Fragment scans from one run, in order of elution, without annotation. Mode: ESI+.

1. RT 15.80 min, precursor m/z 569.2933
MZ;Abund
401.1072;0.19
457.1691;1.00
513.2319;0.16

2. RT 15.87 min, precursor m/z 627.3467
MZ;Abund
340.3897;0.02
469.3742;1.00
541.8937;0.05
542.8881;0.05
564.6351;0.02
567.3890;0.15
568.1572;0.04
569.2255;0.05
569.9321;0.03
591.2897;0.05
597.8622;0.04
609.2809;0.10
610.4172;0.10

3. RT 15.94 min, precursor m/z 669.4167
MZ;Abund
257.1622;0.05
462.3240;0.05
477.3230;0.03
485.3469;0.04
497.5682;0.03
521.3441;0.03
539.2982;0.06
552.5334;0.03
553.2676;0.05
557.1447;0.04
559.3263;0.05
583.8638;0.15
585.0298;0.04
606.3516;0.18
609.3795;0.12
611.3511;1.00
613.3580;0.18
626.4026;0.04
627.2689;0.04
630.3829;0.04
631.3443;0.03
632.7258;0.04
633.5178;0.06
634.2586;0.04
640.4601;0.07
641.4220;0.03
651.3958;0.17
652.2274;0.05

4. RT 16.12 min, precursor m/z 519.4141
MZ;Abund
185.1724;0.06
262.2947;0.06
281.1792;0.06
311.2720;0.17
317.7742;0.10
389.3867;0.07
401.2317;0.11
402.9991;0.06
419.2760;0.09
433.9703;0.19
434.9141;0.25
437.0204;0.11
437.7657;0.09
458.9310;0.22
459.8132;0.08
461.0500;0.35
461.9091;0.08
476.4294;0.08
477.1500;0.11
483.0218;0.12
484.1132;0.07
491.6526;0.11
501.2918;0.92
502.5371;0.76
510.3684;0.10
510.9840;0.08
513.7867;0.17
519.4104;1.00

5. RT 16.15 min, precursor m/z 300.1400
MZ;Abund
80.9698;0.10
107.9769;0.08
168.0336;0.24
178.2073;0.05
190.0857;0.15
200.1635;0.19
215.0149;0.10
226.2375;0.52
237.8946;0.09
240.1764;0.23
240.9807;0.18
241.9200;0.05
256.2515;0.23
265.2440;0.05
276.9811;0.07
281.1860;0.13
282.2150;1.00
283.1705;0.89

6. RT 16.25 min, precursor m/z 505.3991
MZ;Abund
211.0150;0.11
221.1659;0.12
239.1006;0.22
265.1803;0.09
276.3206;0.19
325.3548;0.09
349.1104;0.09
365.4424;0.10
415.3684;0.13
418.1201;0.15
419.8858;0.17
421.0608;0.11
422.1445;0.10
443.0414;0.09
445.3604;0.28
446.2365;0.22
447.1400;0.20
448.0555;0.13
449.2806;0.09
466.8130;0.13
469.1530;0.17
478.4790;0.11
487.4085;0.75
488.2950;0.80
496.8341;0.81
497.4555;0.50
499.1691;0.16
505.3918;1.00

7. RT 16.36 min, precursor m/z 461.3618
MZ;Abund
83.0915;0.09
85.0897;0.43
97.1285;0.02
99.1040;0.48
113.0734;0.07
141.1071;0.85
149.0399;0.10
155.1099;0.62
289.0930;1.00
303.0648;0.79
307.1437;0.39
321.1485;0.30

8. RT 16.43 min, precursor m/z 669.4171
MZ;Abund
102.9600;0.05
117.1321;0.07
293.8875;0.06
341.4160;0.06
358.0703;0.06
443.1541;0.08
499.2385;1.00
500.2444;0.23
555.3002;0.98
556.3056;0.21
582.4908;0.09
611.3600;0.23

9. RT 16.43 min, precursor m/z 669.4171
MZ;Abund
584.1719;0.04
609.8085;0.02
611.3527;1.00
627.3369;0.03
651.3143;0.05

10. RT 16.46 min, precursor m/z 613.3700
MZ;Abund
444.1800;0.07
445.1838;0.10
499.2422;0.04
500.2434;0.45
501.2461;1.00
556.3055;0.05
557.3092;0.28

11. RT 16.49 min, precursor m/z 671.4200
MZ;Abund
255.2508;0.07
406.9671;0.04
413.4481;0.04
419.2545;0.07
472.0822;0.04
483.5684;0.04
537.2697;0.04
545.2452;0.04
546.2237;0.05
553.2214;0.15
569.0432;0.07
572.9285;0.06
586.0766;0.31
589.2000;0.09
592.1779;0.05
595.0845;0.04
608.5812;0.05
611.3483;0.29
612.3289;1.00
613.3588;0.95
626.7446;0.06
628.5470;0.14
633.0958;0.06
634.5927;0.10
635.8410;0.23
652.5436;0.09
653.6172;0.34
654.5074;0.06

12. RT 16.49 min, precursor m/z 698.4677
MZ;Abund
100.0400;0.05
108.9971;0.05
129.8528;0.05
164.9397;0.07
188.0026;0.06
224.2087;0.05
274.7945;0.06
278.1490;0.05
378.7651;0.05
387.0963;0.08
410.3037;0.05
473.0408;0.06
499.2400;1.00
555.3030;0.98
578.6709;0.05
611.3635;0.18
623.3197;0.05
636.0475;0.05
661.5941;0.05

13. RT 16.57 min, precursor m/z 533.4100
MZ;Abund
111.0927;0.16
112.1198;0.05
122.9579;0.02
125.0555;0.07
167.1857;0.06
168.2065;0.03
185.1729;0.06
273.1832;0.31
274.2338;0.37
275.2067;0.36
291.1712;0.18
292.1734;0.27
293.1668;0.30
345.2276;0.44
346.2210;0.84
347.2115;1.00
365.2677;0.02
513.2506;0.04
514.4252;0.63
515.3939;0.77

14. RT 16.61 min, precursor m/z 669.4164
MZ;Abund
379.0925;0.03
389.0890;0.03
391.2405;0.02
413.1322;0.03
447.4990;0.09
591.1605;0.02
599.6909;0.05
609.5477;0.04
611.3978;1.00
613.4278;0.04
625.5465;0.04
628.5524;0.06
651.2865;0.03
652.3942;0.04

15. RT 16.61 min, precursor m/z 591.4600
MZ;Abund
211.1190;0.03
252.1157;0.02
351.2249;0.03
363.3532;0.05
379.3578;0.05
383.6555;0.02
385.0886;0.10
386.4411;0.05
387.2018;0.11
398.4294;0.07
417.2799;0.06
443.1833;0.04
446.3556;0.03
447.4196;0.06
473.7054;0.04
505.4362;0.03
527.8615;0.02
531.6288;0.18
532.4587;0.63
533.4113;1.00
548.4136;0.04
549.2403;0.04
550.2207;0.07
554.9675;0.04
573.4078;0.58
574.5259;0.45
582.5781;0.08
584.5318;0.04

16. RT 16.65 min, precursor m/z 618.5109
MZ;Abund
418.4323;0.03
450.2878;0.02
503.7021;0.04
531.3953;1.00
533.1843;0.03
534.1479;0.03
555.5020;0.02
558.3827;0.07
559.3470;0.07
560.9678;0.05
583.5190;0.02
600.5979;0.09
601.5400;0.06
609.4932;0.03

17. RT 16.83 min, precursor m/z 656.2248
MZ;Abund
237.0512;0.13
311.0785;0.03
371.1649;0.03
571.3026;0.09
607.1048;1.00
638.4461;0.02
639.4584;0.05

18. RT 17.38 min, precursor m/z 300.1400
MZ;Abund
90.1017;0.12
129.0510;0.07
145.1688;0.03
168.0432;0.29
172.1828;0.05
185.1613;0.07
199.9901;0.18
212.2412;0.13
214.9254;0.45
216.0871;0.19
218.9770;0.15
224.2198;0.16
225.2665;0.07
226.2353;0.12
240.7534;0.34
242.1848;0.30
244.0473;0.05
245.1736;0.10
257.0461;0.17
259.2550;0.18
281.1724;0.15
282.1649;0.71
283.1101;1.00

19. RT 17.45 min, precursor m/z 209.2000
MZ;Abund
149.0260;1.00
167.0059;0.52
191.0133;0.80

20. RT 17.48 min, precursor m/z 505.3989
MZ;Abund
219.2546;0.04
294.1238;0.06
313.0675;0.04
365.3714;0.06
374.1547;0.06
375.0712;0.05
377.4089;0.04
378.1501;0.06
404.6591;0.75
405.4215;0.12
407.2763;0.04
443.2917;0.04
445.2299;0.21
447.3110;0.19
448.5454;0.13
449.3179;0.09
461.1151;0.07
463.3353;0.05
469.4253;0.14
470.2259;0.09
473.4224;0.08
483.8876;0.04
487.3871;0.51
488.3846;0.43
496.8248;0.30
497.4421;0.13
499.3407;0.16
505.3950;1.00

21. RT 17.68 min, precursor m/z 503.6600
MZ;Abund
123.1167;0.01
503.6600;1.00

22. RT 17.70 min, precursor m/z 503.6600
MZ;Abund
128.0938;0.04
184.1385;0.07
281.0569;0.04
343.1359;0.04
345.6641;0.16
377.2567;0.05
385.3304;0.04
386.2475;0.05
387.2436;0.06
415.1172;0.05
418.1471;0.08
419.0010;0.16
420.9061;0.07
429.4728;0.20
432.0891;0.05
443.2654;0.13
444.0264;0.08
445.2656;0.19
446.3975;0.09
447.5192;1.00
459.4801;0.08
467.0839;0.04
468.1968;0.04
485.4323;0.19
486.3423;0.67
487.3658;0.13
494.7047;0.04
495.3357;0.04

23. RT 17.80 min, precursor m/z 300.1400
MZ;Abund
81.0245;0.11
99.0727;0.09
107.8807;0.08
109.1037;0.03
125.1173;0.11
129.0526;0.04
145.0020;0.08
163.2119;0.05
168.0287;0.03
183.1276;0.06
193.2152;0.04
203.0201;0.06
209.1417;0.05
213.1687;0.17
214.9312;0.09
228.1098;0.05
236.1765;0.03
240.2598;0.46
241.1292;0.41
245.2075;0.27
247.1290;0.03
253.2308;0.11
254.1877;0.16
258.2528;0.11
259.0974;0.10
271.2198;0.05
272.1986;0.12
283.2427;1.00

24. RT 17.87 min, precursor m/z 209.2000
MZ;Abund
139.1004;0.22
149.0326;1.00
153.1555;0.04
163.1283;0.02
166.9753;0.67
182.2254;0.31
191.0371;0.98

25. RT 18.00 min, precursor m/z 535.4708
MZ;Abund
121.0721;0.19
123.0687;0.15
125.1431;0.05
135.0898;0.24
137.0780;0.10
139.1025;0.04
149.1159;0.09
151.0715;0.07
153.1244;0.04
191.1835;0.25
209.1469;1.00
247.2224;0.03
253.2317;0.75
265.2545;0.17
267.3151;0.04
309.2610;0.03
461.3949;0.15
475.1508;0.06
479.4919;0.04
499.4836;0.03
517.4016;0.12
518.4421;0.03
526.9030;0.11

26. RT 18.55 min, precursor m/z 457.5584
MZ;Abund
120.9895;1.00

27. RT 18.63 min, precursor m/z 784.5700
MZ;Abund
184.0169;1.00
185.0052;0.25
186.0198;0.10

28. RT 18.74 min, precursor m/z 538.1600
MZ;Abund
281.0360;0.07
282.0320;0.05
282.9866;0.10
298.9322;0.02
301.0427;0.03
504.0930;0.02
505.0412;0.38
521.0371;1.00

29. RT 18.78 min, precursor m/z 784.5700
MZ;Abund
184.0172;1.00
185.0331;0.28
185.9932;0.10

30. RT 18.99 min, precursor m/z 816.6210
MZ;Abund
184.0988;0.05
309.2240;0.04
450.9604;0.04
476.3525;0.05
478.2759;0.21
502.3196;1.00
504.3594;0.05
631.5389;0.10
633.4915;0.11
675.5439;0.14
734.2217;0.04
735.4548;0.04
749.8818;0.04
755.9294;0.07
756.8271;0.17
757.5970;0.22
758.6352;0.63
759.4195;0.05
765.0627;0.04
772.7417;0.06
780.6832;0.29
781.6099;0.18
782.6267;0.06
784.4896;0.04
797.6027;0.11
798.5907;0.15
799.5578;0.56
800.5896;0.04

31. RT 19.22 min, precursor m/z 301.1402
MZ;Abund
164.1684;0.08
187.2406;0.05
189.0687;0.07
240.2304;1.00
241.0884;0.09
245.2363;0.13
282.2733;0.08
283.1966;0.33
284.2073;0.16

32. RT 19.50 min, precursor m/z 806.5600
MZ;Abund
146.9817;0.45
491.2527;0.03
601.5185;0.27
623.5005;1.00
747.4922;0.45
806.5661;0.22

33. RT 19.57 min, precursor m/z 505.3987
MZ;Abund
281.1019;0.04
325.1389;0.04
341.2941;0.04
342.7609;0.07
361.8068;0.04
369.4381;0.09
379.3696;0.04
389.0658;0.05
407.1883;0.07
420.1154;0.11
421.0426;0.07
445.2684;0.21
446.2197;0.16
447.1902;0.23
448.3886;0.17
451.4802;0.04
463.3644;0.06
469.3922;0.06
470.2711;0.10
473.7463;0.15
477.5731;0.04
478.2997;0.07
479.8188;0.04
487.4602;0.79
488.3074;0.62
489.1405;0.06
496.9817;0.45
505.3946;1.00

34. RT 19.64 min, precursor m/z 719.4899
MZ;Abund
183.9896;1.00
185.0740;0.12
659.0978;0.03
661.2752;0.02
700.8235;0.02
701.6132;0.03

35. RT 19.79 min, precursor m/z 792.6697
MZ;Abund
124.9998;0.03
184.0733;0.78
252.2687;0.10
264.2684;1.00
282.2791;0.11
612.6085;0.03
614.6230;0.04
630.6189;0.03

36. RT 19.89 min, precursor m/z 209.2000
MZ;Abund
139.1450;0.17
148.9888;1.00
151.1223;0.02
153.1748;0.05
166.9899;0.54
191.0002;0.90

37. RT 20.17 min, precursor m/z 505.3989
MZ;Abund
151.1857;0.22
244.2359;0.12
285.2647;0.09
295.2155;0.06
359.3474;0.08
385.3973;0.06
393.3483;0.06
399.8787;0.13
407.4015;0.29
415.3089;0.09
420.3349;0.06
421.0751;0.06
428.0837;0.08
445.5116;0.22
446.2055;0.21
447.3289;0.39
453.3284;0.08
459.9636;0.06
471.3817;0.09
473.5765;0.14
478.3877;0.13
483.0761;0.09
487.4930;0.55
488.4391;1.00
490.0204;0.06
492.1308;0.07
496.9063;0.45
497.5436;0.13

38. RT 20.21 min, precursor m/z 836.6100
MZ;Abund
184.0197;1.00
185.0294;0.17
186.0625;0.06
478.3145;0.10
479.3215;0.05
504.3040;0.02
554.3246;0.02
579.2800;0.04
580.2704;0.10
754.7344;0.02
798.5073;0.03

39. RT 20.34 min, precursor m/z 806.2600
MZ;Abund
163.0603;0.03
184.0729;0.04
237.0793;1.00
238.0799;0.25
239.0759;0.24
311.0985;0.06
313.0936;0.03
472.2492;0.03

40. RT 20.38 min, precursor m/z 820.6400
MZ;Abund
184.0559;0.23
198.0200;0.04
478.4468;0.03
504.3489;0.08
651.5817;0.04
761.4890;0.12
762.6631;0.39
782.6516;1.00
783.6393;0.31
802.5178;0.02
803.6737;0.04

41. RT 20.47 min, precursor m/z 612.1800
MZ;Abund
147.0656;0.09
149.0446;0.18
151.0415;0.03
221.0841;0.35
222.0849;0.10
223.0807;0.15
239.0951;0.08
266.9986;0.13
267.9986;0.05
268.9966;0.09
281.0506;0.18
282.0516;0.08
283.0482;0.16
285.0094;0.17
286.0103;0.05
287.0063;0.13
299.0609;0.07
300.0617;0.04
301.0588;0.08
355.0699;0.59
356.0704;0.38
357.0673;1.00
400.9852;0.06
401.9868;0.04
402.9819;0.18
417.0350;0.12
420.9929;0.03
491.0540;0.03

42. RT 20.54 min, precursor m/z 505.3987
MZ;Abund
163.0151;1.00
201.8392;0.36
313.9326;0.40
322.8085;0.44
331.2385;0.52
350.9134;0.45
353.2579;0.55
446.2717;0.91
447.2864;0.72
455.7616;0.44

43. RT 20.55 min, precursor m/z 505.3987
MZ;Abund
134.1746;0.02
151.1538;0.10
228.2296;0.03
253.1251;0.04
274.9210;0.02
292.0086;0.04
332.1619;0.02
334.6642;0.02
371.1891;0.04
372.7553;0.02
389.0050;0.02
393.3541;0.03
417.0291;0.02
423.1902;0.03
443.3952;0.02
445.3138;0.12
446.3391;0.18
447.3422;0.29
448.3154;0.04
449.5345;0.05
469.4772;0.05
475.0254;0.05
476.8614;0.05
478.4957;0.02
487.3728;0.18
488.3487;0.23
496.7342;0.27
505.4031;1.00

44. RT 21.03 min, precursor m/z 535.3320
MZ;Abund
147.1450;0.03
235.0775;0.12
273.0881;0.16
291.0824;0.20
329.1884;0.90
330.2990;0.04
367.2770;0.05
385.1487;0.22
423.2642;0.07
441.3067;1.00
442.3563;0.11
477.2709;0.06
479.2411;0.74
480.2347;0.09
516.6691;0.04
517.4380;0.16
527.0187;0.15

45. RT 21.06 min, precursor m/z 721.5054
MZ;Abund
184.2147;0.67
185.0758;0.41
187.1272;0.22
255.1586;0.24
274.9307;0.24
285.2662;0.51
396.2922;0.44
454.4721;0.21
465.2712;0.50
478.3556;0.46
499.4850;0.39
529.3179;0.38
592.6952;0.20
597.6102;0.41
606.1232;0.35
617.6180;0.19
636.4023;0.35
637.0443;0.22
643.6227;0.42
659.0355;0.31
661.4556;0.47
663.3679;0.37
683.1650;0.77
685.5309;0.40
697.5591;0.82
702.8845;1.00
703.8225;0.42
704.5626;0.77

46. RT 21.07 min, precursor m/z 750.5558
MZ;Abund
124.9994;0.02
184.0734;1.00
185.0769;0.24
186.0775;0.11
607.3890;0.02

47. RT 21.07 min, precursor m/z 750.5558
MZ;Abund
183.9868;0.92
185.0331;0.17
186.1018;0.05
625.5116;0.10
626.5586;0.11
663.4365;0.15
664.5352;0.08
687.0906;0.02
687.7987;0.02
690.4998;0.03
691.6593;0.03
692.6486;0.02
732.7000;0.03
733.5709;0.02
750.5527;1.00

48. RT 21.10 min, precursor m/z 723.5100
MZ;Abund
599.6397;0.03
607.6055;0.05
608.5187;0.04
663.5278;0.57
664.5377;1.00
665.4758;0.02
705.4459;0.21
706.4868;0.16

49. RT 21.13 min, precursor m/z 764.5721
MZ;Abund
102.1275;1.00
184.0736;0.02

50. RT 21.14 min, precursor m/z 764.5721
MZ;Abund
184.0687;0.50
185.0383;0.10
283.2651;0.12
378.3135;0.14
387.3922;0.18
404.3722;0.26
446.4525;0.11
561.5466;0.10
582.7137;0.09
583.7626;0.43
584.8141;0.22
602.7536;0.17
623.7431;0.25
629.5162;0.10
635.6953;0.10
663.4955;1.00
665.6508;0.25
680.2371;0.09
706.8442;0.37
709.0709;0.25
710.7975;0.10
720.9190;0.12
729.5803;0.09
733.3810;0.09
735.1895;0.27
746.6210;0.62
747.4968;0.51
748.4905;0.11

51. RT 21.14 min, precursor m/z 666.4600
MZ;Abund
92.0420;0.02
115.0826;0.03
128.8459;0.02
141.1748;0.03
180.9387;0.03
263.9509;0.03
304.2244;0.17
305.2205;0.03
315.7241;0.03
336.0445;0.02
380.3253;0.03
427.3564;0.03
440.2053;0.10
441.2094;0.14
442.2113;0.11
487.0907;0.03
496.2678;0.40
497.2718;0.94
498.2747;0.98
512.1705;0.03
552.3341;0.11
553.3347;0.58
554.3381;1.00
584.1509;0.03
609.4003;0.08
610.4003;0.37
646.0007;0.03
661.2119;0.03

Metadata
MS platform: LTQ Velos ETD
Study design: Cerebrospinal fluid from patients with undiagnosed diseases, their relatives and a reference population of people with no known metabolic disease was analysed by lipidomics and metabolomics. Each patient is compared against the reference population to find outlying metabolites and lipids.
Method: LC-MS/MS lipidomics, positive mode
Run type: pooled QC
Project: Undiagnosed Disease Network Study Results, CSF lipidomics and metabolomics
